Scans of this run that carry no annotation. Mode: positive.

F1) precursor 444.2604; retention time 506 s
peaks = [(98.060, 7), (157.103, 4), (178.118, 4), (233.112, 7), (262.088, 6), (334.186, 7), (341.225, 6), (442.170, 14), (442.257, 5), (444.262, 100)]

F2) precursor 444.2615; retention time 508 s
peaks = [(149.129, 3), (223.130, 2), (304.174, 3), (428.359, 2), (434.288, 3), (441.241, 2), (442.175, 2), (444.264, 100)]

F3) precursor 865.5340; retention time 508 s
peaks = [(444.263, 100), (445.266, 30), (446.259, 38), (447.265, 12), (448.267, 3), (448.347, 3)]

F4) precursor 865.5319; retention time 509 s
peaks = [(444.264, 100), (445.266, 29), (446.261, 35), (447.264, 10)]

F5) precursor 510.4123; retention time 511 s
peaks = [(97.100, 6), (100.112, 11), (109.102, 7), (132.101, 4), (146.116, 42), (147.123, 5), (254.193, 5), (335.205, 10), (345.719, 6), (437.249, 5), (445.265, 6), (508.229, 4), (508.338, 16), (510.414, 100)]

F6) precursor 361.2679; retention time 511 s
peaks = [(132.101, 6), (133.103, 10), (175.147, 5), (253.226, 8), (346.232, 5), (359.131, 8), (359.224, 12), (359.369, 5), (361.271, 100)]

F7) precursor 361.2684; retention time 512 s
peaks = [(231.139, 3), (319.187, 7), (322.172, 6), (358.715, 5), (359.226, 6), (359.259, 4), (361.271, 100)]

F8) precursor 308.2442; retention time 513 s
peaks = [(151.089, 17), (177.826, 17), (191.124, 13), (211.131, 19), (269.176, 11), (290.206, 13), (291.267, 16), (308.243, 100)]

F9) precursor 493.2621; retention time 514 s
peaks = [(132.102, 3), (171.999, 2), (256.092, 2), (257.100, 2), (258.092, 4), (284.088, 7), (285.101, 2), (286.085, 3), (327.152, 2), (353.182, 100), (354.182, 30), (355.180, 36), (356.176, 8), (493.265, 62)]

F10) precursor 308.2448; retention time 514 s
peaks = [(114.013, 24), (119.088, 21), (129.999, 23), (164.114, 21), (173.116, 23), (182.127, 34), (191.130, 22), (271.191, 14), (279.221, 24), (289.273, 33), (292.278, 21), (308.246, 100)]

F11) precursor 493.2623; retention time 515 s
peaks = [(171.998, 2), (284.086, 11), (286.084, 3), (317.202, 2), (353.182, 100), (354.181, 23), (355.178, 38), (356.176, 8), (357.174, 3), (493.266, 61)]

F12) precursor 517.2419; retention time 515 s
peaks = [(141.003, 5), (278.135, 5), (327.191, 5), (452.704, 5), (514.360, 4), (515.248, 100), (515.347, 6), (517.248, 47)]

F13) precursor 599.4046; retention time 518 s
peaks = [(165.089, 9), (167.111, 9), (169.099, 12), (173.124, 10), (179.131, 9), (209.142, 9), (235.145, 11), (275.188, 16), (308.746, 17), (311.256, 100), (312.266, 23), (313.249, 10), (314.257, 11), (321.241, 27), (346.172, 11), (347.183, 13), (430.278, 12), (433.303, 9), (441.359, 9), (572.328, 9), (581.392, 10), (597.408, 11)]

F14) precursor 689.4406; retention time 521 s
peaks = [(222.054, 3), (232.127, 3), (309.172, 4), (337.212, 4), (349.212, 10), (353.166, 3), (367.213, 3), (367.309, 3), (370.265, 3), (377.229, 3), (388.248, 4), (400.255, 3), (401.259, 3), (434.297, 4), (435.238, 4), (449.259, 4), (450.257, 3), (464.274, 3), (480.301, 3), (549.492, 3), (687.495, 4), (689.446, 100)]

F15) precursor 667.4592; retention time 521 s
peaks = [(115.139, 7), (126.055, 9), (168.104, 10), (172.135, 6), (182.119, 20), (184.948, 7), (189.120, 15), (190.123, 7), (210.149, 100), (211.152, 27), (273.136, 9), (320.019, 6), (327.224, 7), (353.203, 11), (358.260, 9), (377.229, 9), (378.264, 8), (409.214, 7), (458.320, 18), (518.299, 7), (567.305, 8), (667.452, 8)]

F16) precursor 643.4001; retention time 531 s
peaks = [(214.071, 8), (221.142, 9), (225.051, 6), (257.153, 8), (265.164, 6), (293.241, 8), (325.196, 13), (341.178, 100), (342.178, 26), (343.184, 5), (343.217, 8), (345.169, 9), (357.157, 7), (359.194, 11), (383.275, 6), (449.262, 8), (492.238, 8), (640.388, 8), (640.418, 10), (641.275, 9), (641.363, 6), (641.404, 9)]

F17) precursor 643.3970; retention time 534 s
peaks = [(119.085, 4), (163.145, 5), (185.012, 3), (218.151, 5), (278.143, 4), (325.267, 9), (329.163, 5), (337.270, 4), (338.279, 4), (341.179, 100), (342.183, 29), (343.188, 15), (345.161, 5), (359.192, 16), (361.216, 5), (361.250, 5), (388.249, 4), (509.265, 5), (617.393, 5), (641.255, 12), (641.381, 7)]

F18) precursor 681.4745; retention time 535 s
peaks = [(100.109, 5), (136.066, 6), (168.104, 9), (182.114, 12), (185.035, 6), (200.123, 5), (210.149, 100), (211.154, 18), (212.159, 10), (224.162, 4), (226.114, 6), (300.200, 7), (334.229, 5), (337.267, 12), (341.179, 6), (472.344, 10), (473.342, 4), (500.385, 4), (502.376, 7), (677.543, 9), (678.553, 6), (681.471, 8)]

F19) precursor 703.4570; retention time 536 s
peaks = [(168.101, 1), (210.149, 19), (211.149, 7), (251.139, 2), (296.307, 1), (309.225, 1), (367.214, 2), (399.146, 2), (401.155, 2), (449.259, 6), (450.257, 2), (461.316, 2), (465.292, 2), (480.306, 2), (481.305, 3), (496.333, 5), (528.221, 2), (700.980, 2), (701.355, 2), (701.405, 1), (701.529, 2), (703.461, 100)]

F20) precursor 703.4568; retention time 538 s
peaks = [(126.050, 1), (197.155, 1), (210.149, 20), (211.153, 3), (232.132, 2), (239.145, 1), (299.243, 1), (349.204, 2), (367.228, 2), (397.209, 1), (449.261, 5), (450.262, 2), (451.275, 1), (469.304, 1), (480.308, 5), (481.310, 2), (482.295, 1), (494.317, 2), (496.347, 2), (497.336, 1), (576.355, 1), (703.461, 100)]

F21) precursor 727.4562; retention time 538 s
peaks = [(108.101, 3), (177.122, 2), (210.149, 2), (211.171, 3), (250.137, 4), (335.179, 2), (337.268, 3), (341.177, 4), (346.238, 2), (373.216, 4), (374.231, 5), (413.271, 4), (414.265, 2), (429.247, 3), (473.266, 2), (504.308, 5), (518.340, 3), (554.358, 3), (685.444, 2), (724.453, 2), (725.467, 6), (727.460, 100)]

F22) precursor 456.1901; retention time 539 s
peaks = [(95.086, 8), (99.082, 5), (123.078, 11), (141.087, 7), (144.055, 10), (153.075, 5), (169.123, 5), (179.084, 5), (187.131, 6), (207.078, 6), (208.088, 5), (215.021, 5), (229.218, 5), (245.052, 7), (271.052, 9), (271.141, 5), (297.210, 7), (316.231, 5), (353.227, 6), (380.235, 5), (390.244, 5), (456.191, 100)]

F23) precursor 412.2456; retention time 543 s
peaks = [(95.086, 10), (98.068, 6), (105.071, 4), (123.079, 5), (129.070, 7), (131.048, 6), (131.079, 5), (132.103, 6), (143.084, 6), (155.051, 4), (165.073, 4), (167.083, 5), (172.128, 4), (183.119, 5), (185.061, 6), (185.092, 6), (200.092, 5), (213.164, 5), (308.188, 5), (317.177, 12), (335.190, 8), (412.247, 100)]

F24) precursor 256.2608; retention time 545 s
peaks = [(119.091, 8), (143.082, 7), (147.117, 5), (159.110, 7), (175.148, 13), (256.264, 100)]

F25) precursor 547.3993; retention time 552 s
peaks = [(293.179, 27), (311.190, 96), (312.190, 18), (313.195, 22), (329.199, 19), (433.247, 15), (435.215, 27), (449.236, 34), (450.238, 22), (460.224, 31), (460.264, 20), (461.229, 44), (463.213, 33), (464.208, 22), (494.264, 18), (495.270, 29), (503.246, 17), (521.226, 14), (523.266, 47), (533.251, 100), (545.445, 19), (547.400, 30)]

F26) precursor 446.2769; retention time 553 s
peaks = [(107.087, 3), (119.084, 3), (120.061, 3), (193.102, 3), (229.163, 3), (279.324, 4), (281.202, 3), (293.172, 2), (347.177, 2), (348.183, 3), (385.778, 3), (446.281, 100)]

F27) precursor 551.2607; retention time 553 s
peaks = [(277.199, 4), (299.194, 5), (311.192, 6), (313.213, 5), (408.224, 4), (421.236, 7), (436.229, 4), (460.231, 7), (461.227, 6), (463.208, 8), (464.217, 5), (474.242, 4), (476.224, 4), (477.259, 10), (523.272, 7), (524.268, 5), (533.257, 14), (534.263, 6), (535.316, 4), (549.253, 19), (549.311, 8), (551.265, 100)]

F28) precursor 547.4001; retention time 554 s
peaks = [(272.982, 23), (292.192, 31), (293.177, 37), (311.191, 92), (312.193, 36), (329.199, 56), (420.240, 36), (450.190, 24), (461.241, 34), (463.225, 25), (476.222, 38), (501.228, 22), (521.257, 48), (523.262, 64), (530.980, 26), (533.257, 100), (534.251, 27), (544.436, 24), (545.363, 29), (545.415, 24), (545.450, 47), (547.399, 34)]

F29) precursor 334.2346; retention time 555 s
peaks = [(149.134, 8), (152.106, 8), (195.090, 6), (224.127, 100), (225.127, 13), (269.092, 9), (271.102, 9), (293.179, 12), (299.210, 9), (308.223, 12), (311.191, 15), (312.183, 9), (314.271, 7), (315.722, 10), (329.194, 13), (332.233, 7), (332.262, 17), (332.330, 31), (334.237, 53)]

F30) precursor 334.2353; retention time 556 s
peaks = [(107.054, 10), (146.117, 11), (168.132, 10), (224.126, 100), (225.136, 10), (240.234, 12), (255.078, 11), (266.170, 13), (283.196, 14), (293.184, 10), (308.219, 18), (311.203, 19), (314.254, 10), (332.261, 19), (332.325, 17), (334.238, 58)]

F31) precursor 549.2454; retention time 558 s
peaks = [(250.187, 9), (269.044, 12), (293.182, 12), (311.186, 31), (329.198, 15), (420.229, 9), (421.242, 10), (434.213, 12), (448.224, 9), (461.194, 12), (476.216, 26), (477.222, 14), (494.267, 12), (503.243, 9), (521.255, 52), (522.258, 19), (523.257, 14), (531.235, 15), (546.473, 10), (547.312, 12), (547.404, 21), (549.247, 100)]

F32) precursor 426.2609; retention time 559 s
peaks = [(100.074, 6), (114.091, 7), (116.052, 6), (132.102, 9), (141.069, 6), (143.078, 5), (145.064, 5), (157.064, 6), (163.112, 5), (197.123, 5), (203.046, 7), (223.136, 6), (285.184, 9), (305.720, 6), (354.209, 6), (424.308, 7), (426.264, 100)]

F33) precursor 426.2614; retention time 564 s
peaks = [(94.085, 6), (94.987, 5), (95.087, 5), (105.069, 5), (119.084, 5), (128.061, 5), (129.074, 10), (130.073, 7), (141.093, 5), (142.075, 7), (146.123, 6), (163.113, 9), (166.076, 5), (167.084, 9), (178.084, 5), (180.131, 6), (226.168, 8), (343.190, 5), (367.193, 7), (379.003, 5), (424.397, 6), (426.265, 100)]

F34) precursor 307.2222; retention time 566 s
peaks = [(91.054, 14), (107.085, 15), (119.088, 11), (121.100, 17), (122.102, 9), (131.085, 10), (133.103, 16), (135.116, 16), (145.101, 9), (147.114, 9), (151.147, 9), (153.091, 11), (161.094, 14), (163.149, 13), (221.153, 12), (245.225, 10), (259.205, 10), (269.225, 9), (287.237, 13), (288.239, 12), (305.248, 80), (307.224, 100)]

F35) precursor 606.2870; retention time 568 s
peaks = [(475.211, 41), (476.218, 33), (485.236, 26), (486.207, 47), (487.245, 24), (489.219, 22), (494.271, 23), (499.212, 26), (500.212, 29), (503.239, 31), (504.243, 21), (515.246, 25), (516.248, 21), (521.250, 24), (531.236, 68), (549.248, 56), (550.258, 100), (551.262, 27), (559.236, 64), (591.260, 51), (592.268, 31), (603.218, 23)]

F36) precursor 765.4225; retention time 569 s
peaks = [(101.116, 8), (137.131, 7), (221.142, 13), (296.107, 6), (309.123, 8), (335.256, 6), (379.294, 6), (449.290, 6), (468.191, 7), (481.330, 5), (527.243, 8), (647.213, 5), (653.362, 10), (729.392, 7), (762.445, 9), (765.425, 100)]

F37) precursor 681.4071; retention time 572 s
peaks = [(191.108, 3), (205.095, 3), (209.127, 4), (211.117, 5), (274.151, 3), (357.237, 3), (369.230, 3), (388.154, 3), (433.250, 4), (436.244, 3), (443.276, 3), (467.291, 4), (527.319, 3), (590.357, 3), (603.375, 6), (604.390, 3), (621.395, 5), (622.398, 4), (678.341, 3), (678.389, 5), (679.419, 14), (681.415, 100)]

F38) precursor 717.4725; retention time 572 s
peaks = [(147.111, 7), (169.022, 8), (224.074, 7), (289.190, 6), (335.099, 5), (335.246, 5), (351.228, 5), (357.227, 7), (393.982, 6), (408.277, 6), (463.283, 5), (464.275, 8), (494.323, 6), (609.348, 7), (677.448, 4), (681.410, 13), (701.479, 5), (708.056, 7), (715.373, 6), (715.438, 7), (715.479, 9), (717.477, 100)]

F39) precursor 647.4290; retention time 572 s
peaks = [(121.062, 5), (183.114, 8), (193.053, 7), (203.180, 7), (277.238, 7), (327.206, 11), (329.231, 6), (335.256, 100), (336.261, 18), (337.258, 10), (343.197, 70), (344.194, 15), (345.197, 7), (361.208, 33), (362.213, 7), (485.682, 8), (519.233, 7), (571.227, 8), (633.405, 7), (645.291, 6), (645.466, 6), (647.437, 20)]

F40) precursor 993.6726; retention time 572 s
peaks = [(335.255, 19), (335.311, 4), (336.252, 9), (341.205, 5), (351.225, 4), (361.206, 4), (369.234, 4), (444.265, 5), (449.284, 6), (467.294, 6), (509.287, 5), (527.311, 10), (528.327, 7), (603.394, 14), (669.924, 5), (677.371, 9), (677.429, 4), (678.381, 10), (680.522, 4), (681.412, 100), (682.416, 50), (683.423, 11)]

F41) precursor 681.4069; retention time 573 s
peaks = [(213.055, 2), (311.165, 2), (339.202, 2), (343.193, 3), (375.228, 3), (398.198, 2), (417.239, 2), (467.290, 5), (468.297, 3), (511.293, 3), (527.315, 7), (529.328, 3), (566.313, 2), (603.381, 9), (604.385, 4), (621.396, 7), (622.402, 5), (623.403, 2), (663.399, 5), (664.418, 3), (679.417, 16), (681.414, 100)]

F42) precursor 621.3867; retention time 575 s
peaks = [(344.207, 19), (451.213, 51), (465.227, 42), (466.233, 27), (475.214, 20), (475.247, 18), (476.251, 18), (477.249, 24), (492.217, 32), (493.259, 66), (494.264, 20), (503.246, 18), (509.213, 29), (521.259, 37), (523.234, 32), (537.253, 28), (538.257, 62), (539.263, 16), (547.235, 29), (565.248, 100), (607.255, 22), (621.391, 33)]

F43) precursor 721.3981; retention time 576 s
peaks = [(111.080, 6), (124.997, 7), (161.134, 7), (169.026, 5), (432.265, 4), (467.287, 10), (495.337, 4), (549.484, 4), (569.278, 4), (609.415, 4), (681.408, 15), (682.404, 9), (683.394, 4), (713.048, 6), (717.355, 4), (717.468, 16), (718.502, 8), (719.457, 8), (721.402, 100)]

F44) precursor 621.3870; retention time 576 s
peaks = [(407.215, 18), (448.253, 15), (451.212, 54), (452.217, 16), (465.229, 38), (466.232, 61), (477.265, 17), (492.213, 43), (493.258, 64), (494.261, 34), (503.244, 39), (521.253, 49), (523.229, 24), (537.249, 20), (538.257, 100), (539.263, 21), (547.228, 18), (565.248, 81), (566.245, 21), (581.275, 15), (619.217, 23), (621.391, 55)]

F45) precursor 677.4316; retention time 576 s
peaks = [(169.026, 53), (261.113, 40), (263.169, 33), (267.114, 34), (323.179, 34), (363.277, 55), (365.261, 41), (365.291, 43), (386.223, 61), (415.846, 51), (422.782, 45), (463.300, 43), (467.288, 48), (468.294, 54), (527.300, 69), (545.311, 37), (560.292, 40), (565.309, 100), (603.397, 59), (621.390, 96), (674.442, 35), (675.466, 41)]

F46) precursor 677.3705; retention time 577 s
peaks = [(107.090, 24), (138.094, 28), (157.013, 28), (162.972, 27), (165.085, 23), (209.015, 25), (218.091, 30), (271.150, 22), (299.164, 28), (315.135, 27), (351.201, 26), (355.201, 26), (386.226, 32), (449.265, 26), (527.321, 32), (603.382, 44), (604.375, 51), (663.405, 44), (670.855, 26), (674.488, 32), (675.416, 26), (677.379, 100)]

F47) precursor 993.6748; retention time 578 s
peaks = [(62.921, 5), (335.253, 13), (336.256, 8), (417.239, 5), (509.063, 5), (528.320, 6), (603.377, 6), (621.375, 6), (664.446, 3), (677.373, 43), (677.466, 4), (678.383, 18), (679.383, 4), (679.526, 5), (681.413, 100), (681.506, 4), (682.243, 4), (682.414, 38), (683.414, 17), (684.430, 11), (690.320, 3), (990.627, 4)]

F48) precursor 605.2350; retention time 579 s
peaks = [(471.218, 10), (472.218, 10), (483.208, 12), (484.225, 11), (485.239, 11), (486.202, 10), (487.199, 11), (488.216, 11), (498.202, 37), (499.211, 44), (499.261, 10), (500.218, 35), (501.226, 54), (502.229, 12), (527.207, 36), (528.215, 18), (529.224, 43), (530.224, 21), (531.231, 13), (603.223, 100), (603.408, 12), (605.239, 95)]

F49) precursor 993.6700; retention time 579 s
peaks = [(335.253, 13), (336.258, 4), (433.278, 4), (467.294, 8), (527.310, 5), (528.319, 10), (603.382, 7), (621.389, 13), (664.481, 5), (677.378, 35), (678.382, 20), (679.393, 7), (681.412, 100), (682.418, 57), (683.428, 13), (684.420, 6), (702.772, 7), (991.655, 7)]

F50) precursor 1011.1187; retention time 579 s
peaks = [(329.217, 2), (351.234, 2), (352.700, 2), (353.153, 3), (567.746, 2), (641.411, 3), (660.438, 3), (681.413, 100), (681.911, 30), (682.416, 47), (682.913, 6), (683.421, 9), (684.412, 3), (1011.131, 5)]

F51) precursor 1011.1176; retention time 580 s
peaks = [(352.710, 2), (527.314, 2), (581.388, 3), (592.891, 2), (603.382, 5), (641.421, 4), (659.429, 2), (660.430, 3), (663.398, 3), (677.390, 2), (679.444, 4), (681.412, 100), (681.911, 33), (682.417, 41), (682.919, 5), (683.420, 8)]

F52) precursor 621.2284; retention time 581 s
peaks = [(386.230, 27), (472.228, 72), (473.223, 42), (474.238, 41), (475.241, 43), (476.216, 55), (479.272, 31), (485.218, 31), (498.190, 29), (498.228, 32), (500.234, 40), (503.245, 43), (504.245, 33), (521.248, 59), (533.250, 30), (535.233, 36), (536.234, 30), (550.252, 47), (559.228, 56), (605.278, 41), (619.215, 76), (621.232, 100)]

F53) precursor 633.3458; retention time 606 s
peaks = [(161.091, 5), (173.133, 7), (191.145, 5), (281.085, 7), (302.173, 5), (313.208, 8), (362.235, 6), (419.273, 10), (491.257, 7), (500.207, 11), (501.216, 6), (521.234, 9), (533.253, 5), (548.240, 7), (550.258, 9), (551.428, 7), (560.387, 6), (623.412, 5), (630.164, 5), (631.424, 9), (631.534, 5), (633.350, 100)]

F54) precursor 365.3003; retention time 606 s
peaks = [(138.132, 9), (296.311, 9), (363.259, 14), (363.310, 5), (365.302, 100)]

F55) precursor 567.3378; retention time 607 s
peaks = [(96.097, 4), (105.068, 4), (146.982, 6), (184.076, 4), (187.147, 4), (191.090, 4), (261.168, 4), (375.250, 57), (375.966, 4), (376.250, 23), (378.276, 5), (437.213, 5), (438.213, 4), (454.288, 4), (455.215, 66), (456.218, 13), (456.283, 5), (564.389, 7), (565.248, 6), (565.288, 6), (565.397, 8), (567.343, 100)]

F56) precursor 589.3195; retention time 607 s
peaks = [(141.939, 5), (165.101, 8), (170.978, 9), (253.052, 6), (255.071, 5), (281.137, 5), (312.105, 6), (313.209, 7), (351.122, 9), (375.250, 16), (376.263, 5), (463.243, 6), (475.353, 8), (477.194, 14), (477.263, 14), (478.199, 5), (478.267, 8), (487.379, 5), (586.381, 7), (587.341, 7), (587.416, 10), (589.322, 100)]

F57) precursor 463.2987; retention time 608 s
peaks = [(123.120, 8), (132.102, 6), (145.097, 7), (146.111, 6), (228.201, 11), (423.268, 6), (427.360, 5), (463.302, 100)]

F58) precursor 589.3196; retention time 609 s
peaks = [(121.065, 10), (124.940, 12), (125.000, 6), (147.089, 7), (147.111, 5), (165.089, 8), (170.982, 10), (291.228, 6), (313.200, 6), (331.216, 8), (341.111, 8), (351.116, 7), (375.249, 13), (391.100, 6), (463.179, 7), (477.199, 20), (477.261, 26), (478.273, 6), (586.431, 5), (587.242, 7), (587.406, 7), (589.325, 100)]

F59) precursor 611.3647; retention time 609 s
peaks = [(134.113, 8), (159.117, 10), (193.102, 10), (215.141, 8), (251.093, 10), (308.144, 14), (419.277, 36), (420.282, 14), (477.225, 17), (478.232, 15), (499.245, 100), (500.253, 31), (550.254, 31), (551.260, 22), (564.153, 36), (565.155, 13), (566.158, 18), (609.197, 8), (609.270, 92), (609.408, 9), (609.661, 8), (611.368, 98)]

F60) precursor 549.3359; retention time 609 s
peaks = [(101.972, 4), (137.096, 5), (156.968, 5), (179.072, 5), (225.077, 4), (307.095, 12), (308.097, 7), (377.193, 8), (392.265, 4), (398.689, 4), (433.232, 4), (434.234, 11), (437.221, 7), (489.308, 7), (505.250, 5), (533.270, 12), (546.376, 4), (547.237, 9), (547.327, 18), (547.384, 5), (547.700, 6), (549.341, 100)]

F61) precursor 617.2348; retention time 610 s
peaks = [(471.222, 6), (472.226, 28), (473.225, 11), (474.240, 22), (475.235, 5), (484.233, 6), (497.195, 14), (498.204, 28), (499.211, 30), (500.217, 16), (501.223, 7), (502.221, 6), (525.196, 5), (526.186, 6), (528.193, 5), (543.201, 39), (544.202, 16), (545.220, 28), (546.220, 7), (547.231, 5), (558.222, 5), (617.239, 100)]

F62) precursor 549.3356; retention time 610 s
peaks = [(121.060, 6), (125.000, 8), (161.059, 7), (164.107, 6), (225.072, 12), (249.828, 6), (265.067, 7), (303.682, 6), (307.094, 13), (359.194, 6), (377.197, 7), (420.212, 7), (434.246, 12), (437.214, 11), (488.212, 6), (489.330, 6), (504.268, 11), (533.279, 6), (546.374, 10), (547.235, 16), (547.326, 31), (549.338, 100)]

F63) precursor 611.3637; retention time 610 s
peaks = [(302.197, 9), (381.217, 9), (419.275, 43), (420.280, 10), (435.212, 12), (450.241, 8), (477.225, 12), (478.235, 11), (499.242, 35), (500.249, 19), (535.266, 10), (549.251, 10), (550.258, 38), (551.253, 24), (564.156, 30), (565.163, 21), (566.153, 13), (582.162, 8), (584.180, 8), (609.271, 86), (609.431, 11), (611.368, 100)]

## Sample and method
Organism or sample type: Cyanobacteria
MS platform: maXis
Preparation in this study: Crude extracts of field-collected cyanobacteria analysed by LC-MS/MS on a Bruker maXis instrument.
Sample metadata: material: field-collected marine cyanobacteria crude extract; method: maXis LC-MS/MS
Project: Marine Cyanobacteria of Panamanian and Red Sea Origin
